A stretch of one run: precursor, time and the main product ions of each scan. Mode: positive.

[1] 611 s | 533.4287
140.1120   43 / 154.0864   47 / 155.0106   42 / 169.1565   40 / 184.0736   55 / 190.9902   44 / 249.1934   52 / 251.1175   42 / 265.2821   40 / 282.2795   100 / 284.2956   43 / 307.1289   50 / 318.7822   40 / 336.3628   47 / 365.2785   46 / 376.3946   47 / 378.2957   71 / 418.2535   54 / 491.3886   49 / 531.3275   69 / 531.8533   47 / 533.4265   83

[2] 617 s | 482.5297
71.8770   10 / 142.1263   10 / 155.0404   12 / 212.2390   10 / 226.2527   18 / 228.2283   15 / 233.0948   9 / 254.2862   15 / 255.2339   9 / 256.2975   18 / 258.2864   19 / 259.2824   11 / 286.3064   11 / 298.3134   10 / 299.3202   9 / 381.3861   10 / 402.3978   10 / 441.3079   16 / 464.5154   11 / 465.5254   10 / 480.5469   95 / 482.5283   100

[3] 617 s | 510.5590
87.0469   14 / 88.0848   14 / 175.1288   13 / 254.2458   14 / 254.2813   12 / 255.2819   15 / 256.2591   32 / 257.2690   15 / 269.3023   14 / 283.2646   16 / 284.2923   14 / 284.3312   16 / 285.3356   15 / 310.3144   16 / 363.7871   14 / 379.3198   14 / 398.1861   16 / 408.8071   19 / 465.3333   13 / 492.5577   16 / 508.5794   100 / 510.5629   40

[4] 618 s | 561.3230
139.0788   14 / 172.0334   10 / 181.0041   12 / 202.1908   12 / 281.2966   15 / 282.2786   100 / 283.1542   11 / 299.3084   17 / 308.1439   11 / 309.3216   12 / 310.3120   46 / 327.3376   18 / 331.1628   12 / 346.1158   11 / 363.1829   11 / 419.2768   11 / 515.2440   11 / 523.3842   12 / 559.3319   19 / 559.3798   54 / 559.5137   68 / 561.3287   23

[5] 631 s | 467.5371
104.9716   13 / 132.1052   17 / 133.0871   12 / 153.1060   12 / 187.1501   11 / 200.1972   17 / 201.0728   12 / 239.1518   15 / 240.2659   12 / 242.2847   21 / 282.2949   19 / 322.3527   22 / 323.3450   24 / 325.8806   13 / 341.2108   10 / 354.2656   11 / 365.3394   11 / 368.3434   14 / 413.9314   21 / 425.3738   10 / 464.3647   14 / 467.5373   100

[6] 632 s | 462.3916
135.1151   18 / 153.1158   13 / 154.0815   11 / 218.9109   10 / 288.2812   18 / 289.0411   11 / 293.1005   12 / 293.3014   16 / 320.1324   11 / 328.2965   11 / 331.1987   14 / 350.2512   12 / 389.3151   13 / 402.4097   11 / 419.3195   13 / 420.3432   73 / 421.3579   14 / 443.3194   11 / 445.3516   12 / 459.2770   11 / 459.3110   14 / 462.3864   100

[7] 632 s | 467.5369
85.1031   8 / 99.1208   10 / 109.0594   11 / 214.2566   9 / 238.0986   12 / 242.2830   30 / 243.2903   19 / 254.1919   12 / 268.3034   9 / 270.3112   15 / 283.2877   8 / 295.0914   9 / 322.3452   10 / 326.3006   12 / 368.3500   18 / 372.8972   9 / 401.2382   13 / 464.4161   9 / 464.5146   9 / 465.3568   11 / 465.9442   12 / 467.5389   100

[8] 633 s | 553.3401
119.0903   11 / 239.2065   12 / 252.2676   12 / 264.2656   17 / 268.3043   11 / 282.3135   10 / 331.4040   11 / 385.1637   14 / 390.9670   13 / 419.9781   13 / 441.2092   15 / 442.2158   20 / 497.0235   12 / 497.2767   100 / 498.2815   44 / 499.2823   13 / 536.5244   11 / 550.3600   11 / 550.6212   40 / 551.3922   11 / 551.6069   38 / 551.6306   47

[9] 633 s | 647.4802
110.0724   7 / 111.1176   8 / 203.1238   12 / 216.1222   8 / 246.8792   8 / 253.2603   8 / 264.2668   31 / 264.2981   7 / 265.2692   15 / 282.2800   26 / 335.2129   14 / 364.2298   7 / 441.3741   9 / 470.3883   9 / 492.5400   8 / 534.3763   8 / 589.5352   8 / 623.4323   8 / 644.1193   8 / 645.4609   13 / 645.6201   10 / 647.4821   100

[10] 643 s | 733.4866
99.0830   23 / 117.0925   25 / 138.1355   24 / 157.1223   34 / 174.1540   23 / 175.1365   29 / 184.0733   100 / 185.0835   21 / 206.1399   29 / 258.2837   23 / 264.1822   21 / 303.1738   22 / 316.2001   29 / 354.2429   22 / 615.4980   28 / 616.4969   23 / 619.5309   21 / 689.4330   21 / 729.4402   22 / 731.5059   28 / 731.6270   34 / 733.4859   29

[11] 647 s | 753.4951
87.1043   12 / 146.9823   9 / 158.0296   9 / 184.0752   100 / 204.1340   12 / 206.1355   13 / 233.1826   11 / 261.1790   14 / 282.2712   9 / 342.2981   10 / 528.7357   9 / 616.4896   9 / 617.5009   9 / 661.4644   10 / 689.6624   9 / 709.3701   26 / 709.4780   10 / 710.3971   19 / 711.3829   19 / 712.3730   16 / 713.3893   13 / 751.6614   10

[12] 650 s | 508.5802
89.0764   11 / 109.0989   14 / 168.1756   15 / 193.0867   12 / 200.0258   13 / 201.1998   11 / 241.2747   11 / 256.2690   22 / 256.3008   12 / 281.3007   11 / 282.2784   12 / 282.3099   13 / 283.2573   11 / 287.1553   11 / 320.2999   12 / 335.1393   14 / 450.4001   13 / 453.7348   12 / 492.5859   12 / 505.5148   25 / 506.5357   18 / 508.5796   100

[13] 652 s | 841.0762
87.0464   54 / 145.0872   24 / 175.1298   18 / 186.1263   13 / 200.1206   100 / 203.1292   58 / 204.1233   12 / 229.1412   23 / 230.1543   14 / 255.1607   14 / 256.1893   13 / 258.1659   21 / 261.1666   31 / 287.1804   21 / 287.2393   12 / 316.1984   14 / 319.2070   17 / 337.2238   13 / 631.4086   14 / 837.5320   15 / 837.6846   13 / 841.0781   18

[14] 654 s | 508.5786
91.0570   13 / 193.1942   10 / 195.1164   13 / 205.1208   10 / 243.2793   11 / 254.2830   12 / 281.2469   12 / 283.3009   12 / 283.3282   10 / 284.3323   10 / 285.3018   12 / 308.3423   10 / 314.2237   18 / 323.3519   10 / 422.3532   10 / 451.4590   10 / 467.3462   9 / 469.3294   11 / 489.2247   11 / 492.5431   21 / 506.5276   11 / 508.5770   100

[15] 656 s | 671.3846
87.0471   13 / 101.0699   13 / 119.0865   10 / 237.1032   11 / 265.2471   10 / 282.2754   9 / 311.2926   10 / 322.3098   10 / 382.3423   12 / 403.2802   11 / 475.3486   11 / 487.3152   10 / 527.9376   12 / 588.5248   10 / 603.3639   13 / 625.3674   12 / 633.9567   10 / 646.7079   15 / 655.3862   13 / 668.6276   12 / 669.2599   10 / 671.3853   100

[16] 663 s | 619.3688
125.0978   13 / 133.1035   18 / 137.0563   16 / 245.2186   14 / 251.1528   16 / 254.9759   16 / 270.2400   17 / 282.2922   14 / 310.3221   15 / 319.2766   18 / 362.3033   15 / 363.2119   16 / 369.3788   18 / 383.3694   18 / 403.2884   13 / 413.9868   16 / 497.2737   18 / 519.5809   14 / 575.3717   16 / 616.5675   18 / 617.3851   18 / 619.3660   100

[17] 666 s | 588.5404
101.0619   13 / 121.1015   17 / 186.1211   18 / 264.2637   16 / 283.2546   10 / 286.3039   9 / 310.3148   10 / 323.1917   12 / 335.2548   12 / 335.2997   11 / 360.3418   10 / 370.2539   11 / 402.2109   11 / 424.3664   13 / 451.4177   13 / 459.3373   21 / 544.0441   12 / 544.3734   15 / 546.3928   11 / 585.4760   12 / 586.5443   13 / 588.5464   100

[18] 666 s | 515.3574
158.9634   16 / 201.0872   20 / 240.2663   13 / 248.1469   13 / 255.2900   13 / 256.2819   28 / 263.0372   15 / 280.9009   13 / 282.2786   13 / 321.1723   14 / 349.1848   12 / 380.3663   13 / 397.3659   12 / 433.3568   12 / 443.8308   12 / 453.7732   21 / 469.3200   18 / 473.3266   15 / 512.5562   25 / 512.5989   20 / 513.3148   14 / 515.3582   100

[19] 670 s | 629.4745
162.1674   12 / 163.0850   9 / 164.1504   12 / 175.1369   12 / 230.1366   9 / 264.2606   9 / 355.0710   21 / 370.2425   10 / 392.2511   13 / 400.2281   10 / 494.4013   10 / 513.5581   9 / 531.3548   10 / 575.0333   10 / 595.3342   11 / 595.4603   10 / 602.8268   10 / 609.1343   13 / 613.5627   9 / 627.5067   9 / 627.6223   11 / 629.4739   100

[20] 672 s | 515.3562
175.1448   12 / 187.1450   15 / 189.0998   14 / 243.2489   11 / 261.1483   14 / 263.2372   11 / 271.0574   13 / 274.2672   11 / 301.1358   13 / 311.2996   11 / 330.8412   11 / 363.8048   18 / 383.2057   15 / 469.3127   17 / 474.4821   13 / 489.2611   11 / 512.4085   12 / 512.5709   11 / 513.4140   12 / 513.5211   16 / 513.5627   14 / 515.3538   100

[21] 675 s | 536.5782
66.0529   11 / 95.0900   12 / 105.0737   14 / 143.1047   11 / 206.8960   12 / 246.8056   14 / 249.1439   11 / 254.2496   12 / 281.3013   23 / 282.2813   100 / 282.3223   11 / 283.2834   18 / 299.3055   41 / 311.2893   12 / 327.2249   13 / 381.7985   26 / 383.2176   12 / 383.7431   13 / 485.2946   11 / 493.5471   11 / 518.5528   13 / 536.5834   80

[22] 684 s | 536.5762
81.0755   13 / 97.0655   15 / 157.1339   14 / 175.0182   12 / 216.9418   12 / 256.2624   14 / 264.2681   14 / 280.2612   12 / 281.3044   19 / 282.2782   79 / 283.2839   25 / 283.3278   13 / 284.2966   21 / 311.3025   12 / 336.7978   15 / 371.1565   13 / 379.8154   13 / 384.4083   13 / 444.8106   12 / 489.7879   13 / 492.5473   19 / 536.5784   100

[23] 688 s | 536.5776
105.0063   16 / 132.9863   15 / 149.0455   22 / 218.9346   15 / 221.0812   13 / 225.0414   15 / 264.2655   30 / 269.3253   16 / 270.3172   27 / 281.0673   14 / 281.2939   28 / 282.2779   87 / 282.3231   15 / 284.2942   27 / 299.0605   36 / 415.0266   15 / 416.0307   31 / 435.7433   14 / 503.4942   16 / 521.5074   16 / 534.5748   20 / 536.5768   100

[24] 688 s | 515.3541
90.9794   16 / 110.1041   12 / 120.0807   14 / 176.0587   14 / 232.1279   16 / 233.0768   12 / 272.3120   13 / 283.2616   12 / 336.8007   12 / 357.1826   14 / 380.3660   12 / 382.8007   11 / 411.2788   10 / 430.6751   9 / 455.3876   12 / 461.3542   11 / 474.3714   10 / 499.4345   11 / 510.2834   10 / 512.5130   22 / 512.5601   11 / 515.3588   100

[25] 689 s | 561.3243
76.0858   13 / 107.9681   17 / 179.0754   12 / 226.9596   14 / 255.1561   12 / 258.2741   14 / 282.2839   25 / 282.9396   12 / 287.0470   20 / 310.3055   27 / 311.3198   13 / 356.3035   15 / 393.2113   12 / 470.3893   13 / 504.5288   15 / 515.3122   25 / 516.3987   15 / 557.7456   18 / 559.2986   12 / 559.3799   67 / 559.5136   100 / 561.3232   67

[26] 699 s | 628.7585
111.1202   71 / 115.0753   71 / 140.9111   64 / 157.1192   95 / 175.1356   98 / 186.1351   100 / 203.1276   73 / 244.1646   70 / 266.8520   78 / 273.1789   70 / 275.9886   65 / 279.2337   80 / 317.2055   80 / 331.2282   70 / 372.9785   75 / 407.3060   78 / 501.9972   63 / 559.5465   63 / 586.5300   63 / 591.4993   69 / 593.5265   64 / 626.2923   63

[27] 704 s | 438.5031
132.9909   10 / 149.0285   9 / 162.0584   14 / 177.0122   12 / 184.9919   14 / 187.2264   12 / 254.2841   19 / 270.1808   15 / 283.1675   15 / 309.2755   8 / 371.1467   15 / 421.1904   16 / 436.3536   10 / 436.3827   12 / 436.4325   15 / 438.5027   100

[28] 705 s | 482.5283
85.1068   12 / 159.9221   9 / 177.8091   12 / 184.1304   8 / 221.1165   8 / 227.2565   8 / 241.2686   9 / 246.2466   8 / 254.2837   29 / 256.2643   17 / 277.8110   9 / 282.3152   10 / 283.2645   8 / 284.2810   10 / 286.1154   8 / 428.7797   10 / 464.4824   8 / 464.5196   13 / 474.7286   8 / 480.5178   100 / 480.5486   65 / 482.5269   52

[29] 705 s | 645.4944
98.0177   9 / 115.0795   12 / 205.1126   12 / 250.2555   14 / 265.2792   12 / 289.2239   14 / 301.2149   13 / 309.2790   10 / 317.9916   10 / 334.3683   13 / 341.2110   10 / 359.3235   10 / 454.9467   10 / 471.3477   13 / 519.0773   13 / 585.2881   10 / 607.4572   11 / 608.4180   100 / 609.6491   10 / 643.4459   16 / 643.4899   11 / 643.5972   11

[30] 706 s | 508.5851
99.1133   10 / 188.0056   10 / 226.2574   10 / 238.2559   11 / 251.0839   13 / 254.2843   16 / 256.2702   17 / 270.3073   13 / 272.1324   10 / 282.3171   17 / 283.3189   9 / 287.1691   10 / 294.3178   10 / 429.2912   10 / 447.3017   27 / 448.2931   11 / 469.3733   18 / 470.3871   9 / 492.5936   12 / 505.5139   11 / 506.4977   11 / 508.5836   100

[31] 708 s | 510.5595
135.0020   11 / 151.1521   13 / 155.0876   15 / 200.8617   11 / 240.9600   12 / 256.2625   27 / 256.2914   11 / 258.2805   12 / 266.2969   12 / 282.3124   29 / 283.3014   11 / 286.3127   21 / 352.9353   15 / 397.6710   11 / 463.2479   12 / 464.5216   13 / 469.3768   18 / 470.3741   11 / 492.5558   23 / 493.5552   14 / 508.5860   100 / 510.5630   42

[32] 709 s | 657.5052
131.0380   13 / 135.0780   13 / 177.1151   18 / 184.8889   12 / 186.1533   18 / 239.2347   13 / 243.2855   12 / 291.1841   15 / 319.2315   34 / 321.2250   12 / 341.2986   13 / 363.1767   12 / 375.2411   16 / 399.2654   13 / 431.9791   12 / 495.1916   15 / 503.4936   14 / 553.8420   12 / 587.3087   12 / 619.5039   13 / 650.4019   12 / 657.5035   100

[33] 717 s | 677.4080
167.9666   15 / 224.1324   15 / 239.1269   12 / 253.1089   10 / 253.2639   13 / 264.2652   13 / 282.2812   13 / 321.1322   11 / 350.1206   12 / 406.3986   9 / 421.2180   13 / 452.2066   10 / 455.3146   9 / 483.0884   15 / 551.3370   12 / 607.0493   16 / 622.3318   9 / 664.4532   10 / 673.6207   9 / 675.5184   9 / 675.6733   18 / 677.4130   100

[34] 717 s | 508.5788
44.9962   13 / 132.0811   33 / 136.0402   23 / 137.0421   14 / 248.1642   21 / 249.1762   12 / 254.9817   12 / 258.2770   13 / 263.0949   11 / 283.2684   12 / 284.2988   14 / 334.8008   11 / 355.1342   10 / 385.3132   11 / 398.1838   13 / 418.9250   13 / 447.2541   14 / 469.3815   10 / 492.5504   13 / 492.5989   10 / 505.5075   11 / 508.5821   100

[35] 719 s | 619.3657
82.9495   14 / 176.9064   12 / 223.0391   14 / 233.2256   11 / 256.2564   12 / 300.2498   13 / 309.9436   11 / 465.4325   13 / 477.9826   11 / 480.9903   11 / 482.0547   13 / 520.5776   11 / 540.0223   13 / 558.0143   11 / 570.5225   14 / 574.3559   11 / 578.2689   13 / 599.6145   11 / 609.7867   11 / 617.3745   11 / 617.4785   13 / 619.3637   100

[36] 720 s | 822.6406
167.9280   11 / 206.8953   9 / 263.0269   15 / 266.2509   12 / 282.2879   10 / 365.1529   11 / 372.2293   9 / 577.5126   10 / 619.5275   11 / 628.6159   10 / 647.6214   11 / 659.5179   10 / 663.3931   10 / 684.9305   11 / 689.3022   10 / 709.6050   10 / 710.5850   13 / 720.4857   10 / 760.5928   14 / 765.0289   9 / 818.5520   10 / 822.6349   100

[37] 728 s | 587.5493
95.0860   12 / 162.0508   7 / 176.0666   11 / 283.2712   10 / 299.8124   10 / 332.8362   8 / 352.8941   7 / 376.9969   7 / 428.2560   10 / 456.6527   6 / 517.3397   6 / 529.4590   8 / 530.3743   6 / 544.6050   8 / 545.3522   9 / 547.3873   8 / 567.5067   8 / 572.5801   10 / 584.5237   15 / 585.3795   16 / 585.5062   8 / 587.5485   100

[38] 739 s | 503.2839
109.1073   13 / 162.0534   16 / 200.0595   17 / 241.1142   14 / 299.1451   15 / 323.3310   10 / 336.9759   8 / 342.1921   14 / 345.1697   9 / 403.1122   9 / 432.2607   11 / 437.1887   8 / 437.2261   9 / 446.2376   20 / 457.2831   31 / 458.2880   12 / 500.5255   18 / 501.3436   27 / 501.3759   18 / 501.4224   8 / 501.5127   11 / 503.2831   100

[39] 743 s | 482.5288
80.9485   8 / 132.9909   6 / 147.1176   9 / 169.0532   8 / 226.2524   10 / 228.2345   10 / 231.0751   6 / 232.1976   7 / 241.1173   6 / 254.2825   26 / 255.2861   13 / 258.2840   8 / 261.7298   7 / 282.3139   23 / 283.2845   7 / 422.4764   8 / 464.5242   7 / 465.2736   7 / 465.5009   7 / 480.3887   9 / 480.5508   100 / 482.5291   73

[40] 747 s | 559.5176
85.1015   23 / 205.1101   34 / 240.1372   24 / 242.2821   31 / 258.1122   23 / 315.1981   19 / 336.6957   23 / 348.9774   25 / 415.2156   18 / 458.2863   37 / 507.8581   26 / 515.3223   45 / 516.3193   22 / 517.4401   29 / 528.4315   23 / 544.5458   31 / 557.2126   27 / 557.3159   22 / 557.3622   31 / 557.4600   62 / 557.6163   23 / 559.5173   100

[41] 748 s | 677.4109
101.9674   9 / 138.0566   8 / 140.9633   10 / 264.2685   18 / 277.2124   9 / 278.2857   9 / 281.3082   8 / 293.3024   10 / 309.3288   8 / 332.8479   9 / 355.2366   9 / 393.2683   10 / 485.9217   8 / 494.5569   9 / 503.3530   7 / 560.4931   7 / 561.4771   7 / 613.4677   8 / 631.4329   10 / 674.6387   14 / 675.6519   12 / 677.4084   100

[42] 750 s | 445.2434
109.1034   9 / 160.1086   9 / 166.1022   12 / 172.9841   9 / 180.1387   8 / 257.0977   11 / 258.1155   8 / 311.2966   17 / 341.1923   17 / 341.9173   9 / 342.2077   20 / 353.2291   11 / 358.3690   12 / 377.0364   11 / 386.1850   12 / 399.2397   31 / 400.2480   11 / 401.2455   11 / 407.2626   9 / 428.4309   11 / 443.3349   10 / 445.2436   100

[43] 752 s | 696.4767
107.0882   14 / 119.0843   13 / 139.0812   13 / 157.1220   14 / 265.2924   10 / 282.2753   10 / 311.2878   9 / 338.9312   10 / 383.2873   11 / 560.5026   100 / 561.3582   12 / 561.5038   22 / 562.5026   15 / 575.4840   11 / 581.2941   10 / 632.5209   10 / 642.0050   9 / 660.0404   10 / 693.3703   11 / 693.5515   18 / 694.4552   10 / 694.6290   17

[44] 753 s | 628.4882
107.9681   7 / 264.2600   12 / 265.1850   7 / 293.1787   7 / 293.2094   8 / 308.2900   7 / 309.8032   7 / 311.3059   8 / 313.2712   14 / 314.7914   8 / 330.9779   7 / 355.2876   7 / 355.4262   7 / 373.3732   9 / 407.2690   9 / 451.7717   8 / 560.4998   100 / 561.0039   8 / 561.5052   39 / 561.6193   7 / 562.2711   8 / 562.5142   13

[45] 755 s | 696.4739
87.0450   32 / 135.1127   14 / 234.1794   9 / 255.2292   9 / 378.2943   13 / 385.3401   12 / 417.2703   8 / 528.3566   11 / 560.5008   100 / 561.4978   26 / 562.4968   16 / 581.4750   9 / 593.3701   9 / 601.5198   9 / 629.0399   9 / 632.6546   10 / 634.5259   11 / 639.4962   16 / 639.6436   10 / 692.4612   8 / 694.4527   10 / 694.6349   14

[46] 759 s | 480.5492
87.0154   12 / 103.1003   12 / 159.1163   16 / 184.8865   14 / 195.1001   14 / 217.0915   16 / 226.0416   12 / 228.2389   12 / 240.2631   14 / 242.2793   13 / 247.0927   11 / 254.2838   27 / 256.2691   13 / 258.2714   11 / 282.3161   12 / 286.3072   18 / 289.2375   12 / 353.7424   11 / 435.2914   11 / 463.4148   16 / 464.5053   13 / 480.5457   100

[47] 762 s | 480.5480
90.9810   13 / 161.1330   14 / 172.0744   11 / 184.8885   19 / 200.9990   12 / 201.1625   11 / 242.2908   10 / 253.1402   12 / 256.2611   10 / 258.2778   27 / 263.1200   10 / 282.3156   13 / 297.1807   10 / 373.1727   10 / 406.9112   14 / 421.8174   11 / 442.3102   11 / 462.4763   12 / 464.5128   10 / 465.5318   12 / 468.0891   13 / 480.5454   100

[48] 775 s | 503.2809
124.0921   12 / 262.9621   7 / 291.2346   7 / 311.1827   9 / 323.0870   13 / 334.3091   11 / 353.2329   8 / 359.2094   7 / 391.2070   11 / 399.2330   10 / 399.2608   10 / 411.2777   14 / 417.3062   8 / 446.4168   8 / 457.2718   35 / 457.3397   15 / 458.2844   14 / 459.2845   6 / 501.3778   21 / 501.4654   11 / 501.5125   11 / 503.2835   100

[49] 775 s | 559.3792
144.0759   16 / 156.0714   11 / 200.9484   9 / 271.2494   12 / 304.7536   10 / 341.2063   12 / 370.3405   13 / 386.4251   16 / 399.2489   9 / 424.2380   13 / 445.2416   9 / 457.2802   28 / 499.1978   9 / 515.2649   9 / 515.3213   18 / 516.3213   11 / 545.4573   18 / 545.7591   16 / 556.5670   11 / 557.3928   14 / 557.5900   9 / 559.3865   100

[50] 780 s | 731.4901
184.0754   3 / 185.0754   3 / 203.1328   3 / 204.1341   5 / 277.1516   3 / 466.5387   3 / 481.3557   3 / 513.7596   3 / 567.1554   4 / 607.4044   3 / 617.5128   6 / 618.5182   5 / 679.0439   3 / 685.4249   6 / 686.4376   100 / 686.5095   8 / 686.5997   4 / 687.4409   87 / 687.5373   4 / 688.4396   28 / 690.4289   4 / 705.4968   3

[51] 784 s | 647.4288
116.0685   13 / 123.1153   15 / 226.8126   14 / 226.8754   13 / 258.1588   14 / 264.2682   100 / 264.3061   16 / 265.2739   19 / 282.2777   23 / 283.2814   12 / 407.2162   12 / 442.1222   13 / 614.6175   21 / 630.6175   21 / 630.6620   15 / 630.7051   15 / 631.6198   16 / 632.6232   32 / 633.6337   16 / 644.5924   13 / 645.5818   20 / 647.4326   39

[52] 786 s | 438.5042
98.0984   15 / 131.0769   9 / 142.1596   10 / 176.0667   15 / 186.2185   11 / 214.2190   7 / 214.2523   6 / 242.2917   8 / 262.9468   13 / 352.6851   8 / 371.1685   7 / 436.1295   7 / 436.3952   13 / 436.4783   6 / 438.5020   100

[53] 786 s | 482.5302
105.9495   12 / 128.0676   11 / 138.0913   14 / 158.9659   10 / 162.0483   14 / 212.2336   12 / 212.2568   11 / 254.2397   14 / 254.2854   29 / 256.3073   17 / 258.2778   37 / 259.2885   15 / 268.3021   16 / 269.3156   13 / 282.3197   10 / 341.1817   10 / 464.5201   23 / 475.5085   10 / 479.2654   14 / 479.5832   12 / 480.5479   100 / 482.5298   40

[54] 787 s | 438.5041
138.9079   9 / 141.1543   9 / 185.0056   8 / 185.0651   9 / 196.8618   14 / 200.2032   6 / 202.8614   9 / 213.1209   4 / 214.2367   7 / 228.2858   6 / 230.2452   11 / 236.0148   8 / 246.0378   4 / 251.0992   8 / 252.2723   11 / 270.3085   6 / 285.3026   7 / 321.2080   8 / 371.1573   8 / 373.6776   9 / 436.3956   6 / 438.5042   100

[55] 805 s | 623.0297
126.9608   15 / 172.8607   16 / 226.9239   16 / 230.1694   16 / 232.9402   19 / 247.9306   19 / 248.0370   14 / 256.8484   17 / 310.9100   13 / 333.9486   15 / 346.9260   15 / 393.9646   16 / 413.9804   22 / 428.8206   17 / 434.2631   15 / 455.7269   19 / 455.9875   22 / 477.9888   29 / 518.5201   15 / 540.0075   34 / 558.0308   34 / 623.0316   100

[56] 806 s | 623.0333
124.0149   17 / 177.9839   12 / 236.9100   13 / 242.8239   12 / 287.9641   11 / 331.9579   11 / 333.9501   13 / 399.9650   13 / 402.3220   16 / 412.2789   12 / 414.9755   11 / 415.9710   24 / 420.0404   11 / 437.4002   11 / 457.9912   12 / 477.9922   25 / 496.2453   15 / 507.6551   13 / 524.4028   11 / 540.0028   100 / 621.3908   13 / 623.0315   80

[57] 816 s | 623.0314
116.9809   19 / 125.9907   27 / 198.0012   17 / 245.9441   17 / 329.9558   20 / 331.9520   33 / 346.3267   15 / 351.9616   41 / 354.8387   17 / 361.8224   19 / 374.0233   16 / 413.9743   31 / 415.9746   17 / 455.9801   28 / 472.7817   17 / 476.2935   17 / 477.9855   44 / 510.2567   15 / 540.0044   75 / 558.0159   37 / 559.0215   18 / 623.0314   100

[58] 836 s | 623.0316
186.9656   33 / 204.9961   16 / 237.1461   16 / 250.8504   16 / 285.8434   16 / 287.9426   17 / 292.9310   14 / 395.9686   15 / 413.9837   15 / 415.7784   16 / 415.9697   32 / 426.9257   14 / 447.9950   14 / 455.9861   28 / 475.9881   18 / 477.9909   35 / 495.5114   15 / 505.9197   14 / 540.0079   100 / 541.0221   20 / 558.0189   44 / 623.0314   84

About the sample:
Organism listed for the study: Homo sapiens
Instrument: maXis
Preparation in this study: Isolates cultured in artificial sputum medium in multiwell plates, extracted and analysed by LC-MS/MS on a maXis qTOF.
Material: culture
Medium: artificial sputum medium
Title: CF Strains ASM Media
MassIVE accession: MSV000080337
